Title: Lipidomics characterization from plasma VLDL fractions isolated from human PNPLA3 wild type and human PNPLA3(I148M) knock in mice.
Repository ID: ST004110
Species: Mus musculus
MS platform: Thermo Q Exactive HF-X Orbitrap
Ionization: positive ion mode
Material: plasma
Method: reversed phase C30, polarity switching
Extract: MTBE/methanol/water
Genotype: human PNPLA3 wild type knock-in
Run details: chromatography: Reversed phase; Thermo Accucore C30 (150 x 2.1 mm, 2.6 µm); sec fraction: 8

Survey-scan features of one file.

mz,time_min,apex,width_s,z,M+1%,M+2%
447.3451,22.95,1.4e5,13,-,-,-
993.0681,22.97,2.5e5,189,-,-,-
263.1116,22.97,1.4e5,4,-,-,-
372.2803,22.98,1.9e5,12,-,-,-
293.1722,22.98,1.5e5,7,-,-,-
238.1913,22.98,1.5e5,5,-,-,-
547.2892,23.00,2.0e5,18,-,-,-
765.7198,23.00,1.9e5,72,-,-,-
212.1586,23.00,1.2e5,6,-,-,-
207.0851,23.01,3.9e5,151,-,-,-
219.1450,23.03,2.7e5,151,-,-,-
1077.1618,23.03,1.8e5,5,-,-,-
1050.1335,23.03,1.7e5,23,-,-,-
275.1466,23.03,1.6e5,20,-,-,-
321.1666,23.03,1.6e5,4,-,-,-
293.2086,23.03,1.6e5,26,-,-,-
716.6318,23.03,1.2e5,5,-,-,-
367.1707,23.03,1.1e5,7,-,-,-
295.1380,23.03,1.1e5,6,-,-,-
327.1775,23.04,2.1e5,23,-,-,-
320.2557,23.04,1.9e5,58,-,-,-
291.2538,23.04,1.8e5,54,-,-,-
378.3211,23.04,1.6e5,15,-,-,-
309.1673,23.04,1.3e5,6,-,-,-
494.4769,23.06,1.8e5,12,-,-,-
204.1239,23.06,1.8e5,25,-,-,-
674.6194,23.06,1.6e5,7,-,-,-
295.0900,23.06,1.2e5,8,-,-,-
393.3203,23.07,4.1e5,193,-,-,-
908.8643,23.07,3.1e5,7,1,55,-
241.0695,23.07,2.6e5,91,-,-,-
313.1983,23.07,1.9e5,5,-,-,-
263.1865,23.07,1.7e5,17,-,-,-
537.5056,23.07,1.5e5,16,-,-,-
730.6582,23.07,1.4e5,11,-,-,-
420.3467,23.07,1.2e5,8,-,-,-
549.4819,23.09,1.3e5,12,-,-,-
438.2276,23.10,2.6e5,213,-,-,-
220.1057,23.10,2.0e5,22,-,-,-
343.2456,23.10,1.8e5,33,-,-,-
